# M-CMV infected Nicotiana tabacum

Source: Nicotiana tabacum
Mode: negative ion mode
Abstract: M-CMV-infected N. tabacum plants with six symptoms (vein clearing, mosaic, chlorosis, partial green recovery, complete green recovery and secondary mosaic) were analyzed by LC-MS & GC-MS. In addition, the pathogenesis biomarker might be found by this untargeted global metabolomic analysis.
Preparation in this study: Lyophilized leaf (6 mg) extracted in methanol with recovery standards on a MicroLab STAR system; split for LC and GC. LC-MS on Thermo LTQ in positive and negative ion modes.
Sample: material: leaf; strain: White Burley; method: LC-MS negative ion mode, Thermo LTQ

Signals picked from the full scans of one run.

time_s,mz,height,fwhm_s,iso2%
90,86.2,9.1e2,9,-
90,293.1,3.4e3,2,-
90,316.3,1.8e3,2,-
90,634.2,1.5e3,2,-
90,373.3,1.0e3,2,-
90,500.3,9.4e2,2,-
90,303.2,8.3e2,3,-
90,372.4,7.9e2,5,-
91,142.1,3.7e3,2,-
91,335.2,2.8e3,3,-
91,188.0,1.9e3,2,-
91,280.2,1.2e3,3,-
91,351.2,9.1e2,2,-
91,469.6,7.4e2,6,-
91,245.1,2.8e3,2,-
91,307.2,9.5e2,4,-
91,296.3,9.2e2,2,-
92,88.2,4.0e3,2,-
92,228.1,2.4e3,2,-
92,178.4,2.4e3,5,-
92,239.1,2.0e3,2,-
92,160.2,1.4e3,9,-
92,309.1,1.3e3,2,-
92,444.4,1.1e3,2,-
92,383.2,9.1e2,2,-
92,423.2,9.0e2,6,-
92,323.3,8.8e2,4,-
92,267.1,4.6e3,2,-
92,515.3,3.1e3,2,13
92,257.1,1.7e3,3,-
93,367.3,1.9e3,2,-
93,501.2,5.7e3,3,11
93,343.2,1.9e3,2,-
93,349.0,7.3e2,5,-
94,727.2,2.5e3,2,-
94,382.2,1.7e3,2,-
94,359.1,9.3e2,4,-
94,447.1,9.1e2,3,-
94,424.6,7.9e2,3,-
95,138.0,6.5e3,2,-
95,419.2,3.3e3,3,-
95,431.0,2.4e3,2,-
95,351.1,1.1e3,3,-
95,468.9,9.1e2,2,-
95,827.2,7.6e2,3,-
95,472.4,8.6e2,2,-
96,454.0,1.0e3,1,-
96,216.2,8.1e2,2,-
96,180.0,5.2e3,2,-
96,299.1,3.5e3,2,-
96,170.0,3.2e3,2,-
96,355.2,2.5e3,2,-
96,192.0,2.2e3,2,-
96,218.1,1.7e3,3,-
96,111.2,1.7e3,5,-
96,331.2,1.6e3,3,-
96,251.8,1.6e3,1,-
96,304.6,1.4e3,6,-
96,316.7,1.2e3,4,-
96,634.3,1.1e3,3,-
96,347.2,1.1e3,2,-
96,268.2,9.8e2,2,-
96,417.5,8.0e2,3,-
96,350.1,7.3e2,7,-
96,206.1,3.2e3,2,-
96,330.2,1.4e3,8,-
96,270.1,1.2e3,2,-
96,333.1,1.2e3,3,-
96,313.2,8.1e2,5,-
96,427.9,7.7e2,2,-
97,167.1,4.4e3,3,-
97,222.5,3.6e3,3,-
97,336.2,1.1e3,4,-
97,437.3,1.0e3,2,-
97,421.1,3.4e3,2,-
97,377.2,2.4e3,2,-
97,290.2,1.6e3,2,-
97,335.0,1.5e3,4,-
97,420.4,8.9e2,3,-
98,217.1,2.9e3,3,-
98,380.2,2.4e3,3,-
98,175.0,2.1e3,3,-
98,373.2,2.1e3,2,-
98,549.1,1.5e3,1,-
98,402.3,9.5e2,5,-
98,416.5,8.6e2,7,-
98,348.2,7.2e2,5,-
98,666.2,2.5e3,3,-
98,325.2,2.0e3,2,-
98,315.2,1.1e3,3,-
98,316.3,1.0e3,6,-
98,320.8,9.2e2,7,-
99,229.1,2.3e3,2,-
99,337.2,1.8e3,2,-
99,298.2,1.2e3,3,-
99,365.1,7.2e2,3,-
99,319.6,1.1e3,29,-
99,468.3,1.0e3,2,-
99,110.1,9.4e2,4,-
100,160.3,1.5e3,5,-
